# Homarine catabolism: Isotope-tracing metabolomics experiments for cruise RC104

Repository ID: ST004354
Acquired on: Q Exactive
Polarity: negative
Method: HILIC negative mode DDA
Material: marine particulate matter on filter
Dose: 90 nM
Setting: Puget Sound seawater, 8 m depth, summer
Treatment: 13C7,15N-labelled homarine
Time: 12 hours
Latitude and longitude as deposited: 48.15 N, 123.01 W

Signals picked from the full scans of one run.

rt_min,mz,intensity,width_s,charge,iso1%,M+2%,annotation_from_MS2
11.64,132.0556,1.6e5,19,-,-,-,
11.64,145.0510,1.3e5,9,-,-,-,
11.75,165.0184,2.5e5,28,1,9,-,
11.75,214.0809,1.2e5,21,-,-,-,
11.82,145.0608,5.3e5,15,1,7,-,
11.97,107.0351,3.0e5,19,-,-,-,
11.99,214.0807,1.2e5,17,-,-,-,
12.01,61.9953,1.4e6,5,-,-,-,
12.18,74.9925,3.3e5,86,-,-,-,
12.24,214.0809,1.2e5,16,-,-,-,
12.36,214.0480,3.0e5,17,1,7,-,
12.36,168.0269,1.7e5,24,1,10,-,
12.36,202.0028,1.7e5,24,-,-,-,
12.36,149.0549,1.2e5,8,-,-,-,
12.38,146.0448,4.0e6,20,1,7,2,C5H9NO4 [M-H]-
12.38,152.0587,7.0e5,18,-,-,-,
12.38,151.0616,5.7e5,18,-,-,-,
12.38,102.0548,4.6e5,17,1,6,-,
12.38,147.0419,3.7e5,17,1,12,11,
12.40,128.0342,3.6e5,21,1,9,-,
12.42,61.0006,1.3e5,11,-,-,-,
12.44,214.0808,1.3e5,15,1,13,-,
12.47,145.0509,1.3e5,16,-,-,-,
12.51,61.0005,1.4e5,30,-,-,-,
12.55,317.0546,7.4e5,16,1,10,5,
12.61,214.0811,1.5e5,25,-,-,-,
12.72,132.0291,2.8e5,25,-,-,-,
12.81,171.0055,1.2e5,30,-,-,-,
12.92,117.0181,2.0e5,21,1,7,-,
12.96,415.1457,1.2e5,17,1,16,-,
13.01,145.0509,1.6e5,5,-,-,-,
13.01,214.0811,1.4e5,20,-,-,-,
13.05,61.0007,1.2e5,11,-,-,-,
13.16,74.9925,3.2e5,78,-,-,-,
13.20,61.9870,1.6e6,13,-,-,-,
13.22,107.0351,4.7e5,23,-,-,-,
13.22,132.0556,2.6e5,25,-,-,-,
13.22,145.0509,2.1e5,12,-,-,-,
13.22,105.0446,1.4e5,25,-,-,-,
13.22,148.0506,1.3e5,21,-,-,-,
13.22,136.0505,1.3e5,23,-,-,-,
13.22,122.0348,1.2e5,20,-,-,-,
13.29,109.0395,4.7e5,25,-,-,-,
13.29,92.0241,1.6e5,20,-,-,-,
13.29,61.0005,1.2e5,12,-,-,-,
13.34,214.0807,1.3e5,12,1,13,-,
13.34,301.1628,1.2e5,19,1,13,-,
13.36,61.9870,1.4e6,9,-,-,-,
13.36,68.0129,1.2e5,16,-,-,-,
13.40,145.0509,1.5e5,7,-,-,-,C7H5N4-
13.42,103.0024,1.7e5,32,-,-,-,
13.42,175.0240,1.2e5,21,-,-,-,C6H7O6-
13.47,259.1410,1.4e5,17,1,11,-,
13.55,133.0132,5.2e5,27,1,7,-,C4H5O5-
13.60,165.0184,2.5e5,21,-,-,-,
13.69,214.0809,1.4e5,37,-,-,-,
13.77,61.0006,1.3e5,29,-,-,-,
13.86,90.9701,2.2e6,195,-,-,-,
13.91,145.0509,1.3e5,17,-,-,-,
13.95,222.9144,1.4e5,93,-,-,-,
13.98,256.8903,1.3e5,107,-,-,-,
13.98,61.0007,1.2e5,10,-,-,-,
14.02,74.9925,3.1e5,30,-,-,-,
14.02,190.9180,1.2e5,77,-,-,-,
14.06,100.9844,1.3e5,195,-,-,-,
14.08,148.9609,2.4e5,110,-,-,-,
14.15,156.9422,3.9e5,110,-,-,-,
14.15,140.9645,1.2e5,110,-,-,-,
14.27,214.0811,1.4e5,30,-,-,-,
14.48,168.9803,1.6e5,6,-,-,-,
14.54,103.9977,6.3e5,73,-,-,-,
14.55,98.9634,1.5e6,6,-,-,-,
14.55,213.0716,1.2e5,202,-,-,-,
14.57,61.9871,2.4e6,11,-,-,-,
14.57,61.1147,3.5e5,10,-,-,-,
14.59,62.9961,5.2e6,36,-,-,-,
14.61,106.0398,1.9e6,5,-,-,-,
14.61,152.9167,8.8e5,35,-,-,-,
14.61,109.0395,6.9e5,5,-,-,-,
14.61,83.0238,6.8e5,6,-,-,-,
14.61,107.0350,6.5e5,5,-,-,-,
14.61,97.9638,4.8e5,9,-,-,-,
14.61,96.9724,3.0e5,20,-,-,-,
14.61,96.9698,1.6e5,5,-,-,-,
14.63,95.9508,1.6e5,13,-,-,-,
14.63,93.0333,1.2e5,16,-,-,-,
14.64,96.9650,1.5e6,9,-,-,-,
14.64,79.9561,9.4e5,8,-,-,-,
14.64,97.2054,6.4e5,8,-,-,-,
14.64,96.7132,6.3e5,8,-,-,-,
14.64,283.2642,1.2e5,11,-,-,-,
14.66,61.9952,7.3e6,34,-,-,-,
14.66,97.9582,5.0e6,7,-,-,-,
14.66,118.9409,5.8e5,63,-,-,-,
14.66,215.0737,3.4e5,19,-,-,-,
14.66,96.9396,2.7e5,14,-,-,-,
14.66,213.0743,2.7e5,218,-,-,-,
14.66,198.9184,2.2e5,17,-,-,-,
14.66,81.9519,1.3e5,18,-,-,-,
14.68,216.9090,1.3e6,23,-,-,-,
14.68,96.9411,1.2e6,8,-,-,-,
14.68,205.1593,2.0e5,34,-,-,-,
14.68,218.9046,1.6e5,19,-,-,-,
14.70,292.8950,1.1e6,14,-,-,-,
14.70,61.9960,7.2e5,31,-,-,-,
14.70,314.8644,5.7e5,14,-,-,-,
14.70,61.0168,2.5e5,12,-,-,-,
14.70,314.8769,2.5e5,17,-,-,-,
14.70,294.8906,2.1e5,10,-,-,-,
14.70,505.8564,1.7e5,11,-,-,-,
14.70,157.0149,1.2e5,49,-,-,-,
14.71,96.9588,6.9e8,19,1,0,5,
14.71,194.9268,9.5e7,18,1,0,9,
14.71,97.9582,5.1e6,12,-,-,-,
14.71,195.9262,1.5e6,19,-,-,-,
14.71,106.0399,1.5e6,4,-,-,-,
14.71,176.9162,1.3e6,15,-,-,-,
14.71,61.0005,7.2e5,18,-,-,-,
14.71,176.9968,4.2e5,7,-,-,-,
14.71,100.9588,3.3e5,7,-,-,-,
14.73,79.9561,1.3e6,13,-,-,-,
14.73,330.8418,1.1e6,18,-,-,-,
14.73,61.0008,6.8e5,12,-,-,-,
14.73,428.8091,2.0e5,17,-,-,-,
14.73,214.0787,2.0e5,27,-,-,-,
14.73,61.0363,1.5e5,29,-,-,-,
14.74,96.9412,1.4e6,11,-,-,-,
14.74,97.2056,7.9e5,6,-,-,-,
14.74,96.7128,7.6e5,6,-,-,-,
14.74,232.8741,5.6e5,25,-,-,-,
14.74,435.9202,4.0e5,13,-,-,-,
14.74,96.8697,3.8e5,18,-,-,-,
14.74,198.9269,2.2e5,11,-,-,-,
14.74,174.9366,1.8e5,23,-,-,-,
14.74,332.8378,1.7e5,19,-,-,-,
14.76,97.0478,3.8e5,14,-,-,-,
14.76,61.0361,2.2e5,15,-,-,-,
14.76,96.9467,2.2e5,19,-,-,-,
14.76,115.0752,1.7e5,19,-,-,-,
14.76,316.8611,1.7e5,7,-,-,-,
14.77,96.9446,3.9e5,6,-,-,-,
14.77,216.8964,3.1e5,28,-,-,-,
14.77,96.9833,1.2e5,6,-,-,-,
14.79,136.9390,3.5e5,39,-,-,-,
14.81,96.9765,1.2e6,11,-,-,-,
14.81,96.9688,6.6e5,7,-,-,-,
14.81,96.9739,4.5e5,14,-,-,-,
14.81,84.0078,2.6e5,19,-,-,-,
14.81,96.9463,1.6e5,8,-,-,-,
14.81,75.0075,1.6e5,33,-,-,-,
14.83,214.0814,2.9e5,21,-,-,-,
14.86,213.0744,2.5e5,490,-,-,-,
14.88,98.9654,4.9e5,14,-,-,-,
14.90,88.9868,4.4e5,20,-,-,-,
14.90,123.0552,1.4e5,11,-,-,-,
14.92,96.9764,5.0e5,6,-,-,-,
14.92,96.7131,4.6e5,14,-,-,-,
14.92,97.2055,4.5e5,10,-,-,-,
14.92,61.1149,3.9e5,7,-,-,-,
14.95,96.9680,1.1e6,33,-,-,-,
14.95,65.0133,1.9e5,14,-,-,-,
14.95,163.0617,1.9e5,8,-,-,-,
14.95,171.0668,1.7e5,5,-,-,-,
14.95,148.0507,1.7e5,12,-,-,-,
14.95,157.0511,1.6e5,7,-,-,-,
14.95,176.9968,1.3e5,10,-,-,-,
14.95,122.0349,1.3e5,9,-,-,-,
14.95,118.0399,1.3e5,7,-,-,-,
14.95,66.0085,1.2e5,10,-,-,-,
14.97,106.0398,2.3e6,4,-,-,-,
14.97,107.0351,5.5e5,4,-,-,-,
14.97,145.0510,2.2e5,4,-,-,-,
14.97,92.0241,1.9e5,11,-,-,-,
14.97,136.0506,1.6e5,14,-,-,-,
14.97,131.0352,1.6e5,13,-,-,-,
14.97,134.0349,1.4e5,12,-,-,-,
14.97,121.0509,1.3e5,7,-,-,-,
15.01,96.9768,2.5e5,10,-,-,-,
15.02,61.0008,3.8e5,6,-,-,-,
15.20,191.0191,1.2e5,9,-,-,-,Citric acid; C6H8O7 [M-H]-
15.35,192.9095,1.3e5,18,-,-,-,
15.40,74.9925,2.3e5,32,-,-,-,
15.53,192.9094,1.2e5,29,-,-,-,
15.55,61.9871,1.0e6,9,-,-,-,
15.66,74.9925,2.3e5,15,-,-,-,
15.90,214.0809,1.3e5,28,-,-,-,
15.94,61.9871,1.0e6,22,-,-,-,
15.98,145.0510,1.9e5,12,-,-,-,
16.21,214.0811,1.3e5,24,-,-,-,
16.27,61.0005,1.2e5,27,-,-,-,
16.40,214.0806,1.2e5,7,-,-,-,
16.49,74.9925,2.5e5,54,-,-,-,
16.49,214.0806,1.3e5,9,-,-,-,
16.52,61.9871,1.1e6,22,-,-,-,
16.60,61.0006,1.3e5,5,-,-,-,
16.80,145.0510,1.9e5,35,-,-,-,
16.82,61.0007,1.2e5,18,-,-,-,
16.86,116.9274,1.6e5,103,-,-,-,
16.91,82.0286,1.7e5,30,-,-,-,
16.93,214.0810,1.4e5,27,-,-,-,
16.97,61.9871,1.1e6,30,-,-,-,
17.15,214.0799,1.3e5,13,-,-,-,
17.15,61.0005,1.3e5,17,-,-,-,
17.17,94.9918,5.0e5,77,-,-,-,
17.21,61.9870,9.9e5,5,-,-,-,
17.34,61.9871,9.7e5,13,-,-,-,
17.36,74.9925,2.5e5,61,-,-,-,
17.36,214.0810,1.3e5,37,-,-,-,
17.49,61.9870,9.3e5,8,-,-,-,
17.58,148.9609,1.8e5,342,-,-,-,
17.62,61.9870,9.9e5,17,-,-,-,
17.64,68.0129,1.4e5,79,-,-,-,
17.69,256.8903,1.2e5,473,-,-,-,
17.77,214.0808,1.2e5,19,-,-,-,
17.86,74.9925,2.4e5,49,-,-,-,
17.89,145.0509,1.2e5,11,-,-,-,
17.99,214.0809,1.4e5,24,-,-,-,
18.07,61.9870,8.8e5,18,-,-,-,
18.07,61.0007,1.3e5,14,-,-,-,
18.26,61.0005,1.2e5,29,-,-,-,
18.50,61.9870,9.0e5,6,-,-,-,
18.56,96.9588,1.0e6,5,-,-,-,
18.56,214.0805,1.2e5,18,-,-,-,
18.65,74.9925,2.2e5,26,-,-,-,
18.82,61.0007,1.2e5,29,-,-,-,
18.87,61.9870,8.5e5,12,-,-,-,
19.06,61.9870,8.9e5,5,-,-,-,
19.13,122.0348,2.3e5,13,1,5,-,
19.13,82.0285,1.8e5,19,-,-,-,
19.13,131.0352,1.8e5,10,-,-,-,
19.19,61.9870,9.5e5,16,-,-,-,
19.23,74.9925,2.5e5,132,-,-,-,
19.34,214.0809,1.3e5,40,-,-,-,
19.43,173.1035,1.3e5,42,-,-,-,
19.54,61.9870,8.7e5,13,-,-,-,
19.56,61.0005,1.3e5,32,-,-,-,
19.70,145.0509,2.6e5,25,-,-,-,
19.87,61.0007,1.2e5,13,-,-,-,
19.90,214.0810,1.3e5,18,-,-,-,
20.14,61.9870,1.0e6,10,-,-,-,
20.16,61.0007,1.6e5,14,-,-,-,
20.20,214.0810,1.6e5,19,-,-,-,
20.29,61.9870,9.4e5,9,-,-,-,
20.39,61.9870,8.7e5,6,-,-,-,
20.39,96.9588,6.5e5,6,-,-,-,
20.39,61.0005,1.5e5,16,-,-,-,
20.41,214.0807,1.4e5,17,-,-,-,
20.48,94.9793,8.2e5,183,-,-,-,
20.59,61.9870,8.8e5,10,-,-,-,
20.85,61.9870,9.1e5,20,-,-,-,
20.85,61.0007,1.4e5,5,-,-,-,
20.87,214.0808,1.4e5,25,-,-,-,
21.00,214.0810,1.5e5,11,-,-,-,
21.02,145.0509,3.2e5,24,-,-,-,
21.02,120.0555,2.5e5,34,1,5,-,
21.02,131.0352,1.9e5,22,1,9,-,
21.02,123.0552,1.7e5,87,-,-,-,
21.02,99.0187,1.4e5,93,-,-,-,
21.02,90.0085,1.2e5,8,-,-,-,
21.05,124.0504,1.7e5,25,-,-,-,
21.33,61.9870,9.0e5,30,-,-,-,
21.33,61.0005,1.6e5,20,-,-,-,
21.33,214.0801,1.3e5,16,-,-,-,
21.57,61.9870,8.0e5,12,-,-,-,
21.73,131.0351,1.6e5,13,-,-,-,
21.76,61.9870,7.8e5,5,-,-,-,
21.83,61.9870,9.1e5,26,-,-,-,
21.87,74.9925,2.2e5,50,-,-,-,
21.96,61.0007,1.5e5,16,-,-,-,
22.03,214.0810,1.3e5,30,-,-,-,
22.05,74.9925,2.2e5,5,-,-,-,
22.07,145.0509,3.4e5,21,-,-,-,
22.07,81.0445,2.8e5,226,1,5,-,
22.15,61.0005,1.5e5,10,-,-,-,
22.22,61.0008,1.2e5,11,-,-,-,
22.24,214.0809,1.2e5,9,-,-,-,
22.33,61.9870,7.6e5,8,-,-,-,
22.35,145.0509,3.4e5,9,-,-,-,
22.39,61.9870,8.2e5,34,-,-,-,
22.46,214.0801,1.2e5,23,-,-,-,
22.57,108.0191,1.6e5,33,-,-,-,
22.61,61.0007,1.3e5,10,-,-,-,
22.61,214.0809,1.2e5,20,-,-,-,
22.68,131.0352,1.9e5,55,-,-,-,
22.70,61.0005,1.6e5,9,-,-,-,
22.82,100.9844,1.7e5,459,-,-,-,
22.82,157.0510,1.3e5,82,1,13,-,
22.85,145.0509,3.7e5,34,-,-,-,
22.95,214.0796,1.2e5,33,1,13,-,
22.99,61.9870,8.9e5,11,-,-,-,
22.99,61.0006,2.1e5,32,-,-,-,
23.01,94.9917,1.5e6,292,-,-,-,
23.13,148.9608,1.8e5,142,-,-,-,
23.15,120.9711,1.8e5,280,-,-,-,
23.15,168.9602,1.3e5,283,-,-,-,
23.19,65.0132,4.9e5,25,-,-,-,
23.19,74.9925,3.5e5,97,-,-,-,
23.22,90.9701,2.6e6,521,-,-,-,
23.28,61.0009,1.7e5,7,-,-,-,
23.54,61.0008,1.7e5,6,-,-,-,
23.62,61.0005,1.9e5,11,-,-,-,
23.64,100.0027,2.0e5,24,-,-,-,
23.66,61.1147,1.4e5,9,-,-,-,
23.71,131.0352,3.6e5,40,-,-,-,
23.71,176.0457,1.7e5,17,-,-,-,
23.79,156.9422,4.9e5,46,-,-,-,
23.81,100.9980,2.2e5,12,-,-,-,
23.86,137.0345,6.8e5,31,-,-,-,
23.88,180.9573,1.5e5,32,-,-,-,
23.88,140.9645,1.2e5,28,-,-,-,
23.89,176.0457,2.6e5,14,-,-,-,
23.96,61.0008,3.7e5,9,-,-,-,
23.96,162.0298,1.6e5,7,-,-,-,
23.99,137.0345,1.0e6,7,-,-,-,
23.99,146.0349,3.6e5,37,-,-,-,
23.99,153.0295,3.0e5,22,-,-,-,
23.99,61.1147,2.5e5,10,-,-,-,
24.02,222.9144,3.8e5,40,-,-,-,
24.02,61.0360,1.3e5,7,-,-,-,
24.06,176.0457,2.4e5,6,-,-,-,
24.08,246.9296,1.2e5,54,-,-,-,
24.10,61.0362,1.2e5,14,-,-,-,
24.12,65.9972,1.4e6,18,-,-,-,
24.12,131.0352,4.6e5,70,-,-,-,
24.12,100.9980,4.6e5,7,-,-,-,
24.12,61.0009,2.9e5,6,-,-,-,
24.12,176.0456,2.6e5,3,-,-,-,
24.12,162.0299,2.2e5,8,-,-,-,
24.13,123.0188,7.8e5,31,-,-,-,
24.16,61.1147,4.3e5,7,-,-,-,
24.17,76.0027,8.3e5,24,-,-,-,
24.17,146.0713,1.2e5,64,-,-,-,
24.18,139.0138,2.4e5,14,-,-,-,
24.21,106.0159,1.2e5,16,-,-,-,
24.21,99.0073,1.2e5,9,-,-,-,
24.24,344.8773,2.4e5,56,-,-,-,
24.24,311.8914,1.9e5,26,-,-,-,
24.24,696.7772,1.2e5,16,-,-,-,
24.26,123.0300,1.8e5,23,-,-,-,
24.31,434.8433,1.2e5,36,-,-,-,
24.37,508.8472,1.3e5,31,-,-,-,
24.37,257.9220,1.3e5,40,-,-,-,
24.37,232.0836,1.3e5,28,-,-,-,
24.39,100.9980,6.5e5,6,-,-,-,
24.39,139.0138,2.9e5,11,-,-,-,
24.39,207.0882,1.4e5,32,-,-,-,
24.39,183.0404,1.2e5,26,-,-,-,
24.39,769.7690,1.2e5,10,-,-,-,
24.42,196.0721,1.5e5,28,-,-,-,
24.43,696.7777,1.7e5,6,-,-,-,
24.45,507.8354,3.3e5,36,-,-,-,
24.45,293.9197,2.3e5,39,-,-,-,
24.45,342.3896,1.9e5,24,-,-,-,
24.45,375.3754,1.8e5,36,-,-,-,
24.45,325.9039,1.5e5,21,-,-,-,
24.45,685.7891,1.4e5,13,-,-,-,
24.45,504.8595,1.2e5,22,-,-,-,
24.47,291.8952,3.2e5,42,-,-,-,
24.47,732.0917,1.8e5,23,-,-,-,
24.47,270.9287,1.8e5,28,-,-,-,
24.47,183.9832,1.6e5,25,-,-,-,
24.48,61.0005,5.2e5,5,-,-,-,
24.48,145.9825,2.4e5,45,-,-,-,
24.48,81.9898,2.1e5,33,-,-,-,
24.48,217.0726,1.6e5,45,-,-,-,
24.48,160.0620,1.2e5,9,-,-,-,
24.50,65.9973,1.7e6,27,-,-,-,
24.50,137.0346,1.2e6,52,-,-,-,
24.50,397.8594,2.5e5,26,-,-,-,
24.50,269.9278,2.3e5,40,-,-,-,
24.50,162.0299,2.3e5,20,-,-,-,
24.50,94.0398,1.6e5,25,-,-,-,
24.50,106.0159,1.6e5,14,-,-,-,
24.52,123.0188,9.7e5,23,-,-,-,
24.52,112.0028,4.9e5,15,-,-,-,
24.52,139.0139,3.4e5,10,-,-,-,
24.52,176.0457,3.4e5,27,-,-,-,
24.52,758.7535,2.5e5,30,-,-,-,
24.52,147.0302,2.3e5,34,-,-,-,
24.52,112.0504,1.9e5,24,-,-,-,
24.52,158.0350,1.6e5,19,-,-,-,
24.52,633.2944,1.5e5,13,-,-,-,
24.52,524.8684,1.4e5,5,-,-,-,
24.52,144.0292,1.4e5,23,-,-,-,
24.52,151.0139,1.4e5,18,-,-,-,
24.52,80.0003,1.3e5,29,-,-,-,
24.52,151.0252,1.3e5,31,-,-,-,
24.52,171.0403,1.3e5,24,-,-,-,
24.53,546.8247,2.4e6,38,-,-,-,
24.53,568.8326,4.5e5,35,-,-,-,
24.53,336.8949,3.8e5,25,-,-,-,
24.53,237.9319,2.6e5,31,-,-,-,
24.53,826.7300,1.9e5,25,-,-,-,
24.53,719.2627,1.7e5,32,-,-,-,
24.53,485.8537,1.6e5,33,-,-,-,
24.53,146.9787,1.4e5,36,-,-,-,
24.53,780.7610,1.4e5,16,-,-,-,
24.53,580.8129,1.4e5,12,-,-,-,
24.53,489.8532,1.3e5,8,-,-,-,
24.53,449.8610,1.3e5,17,-,-,-,
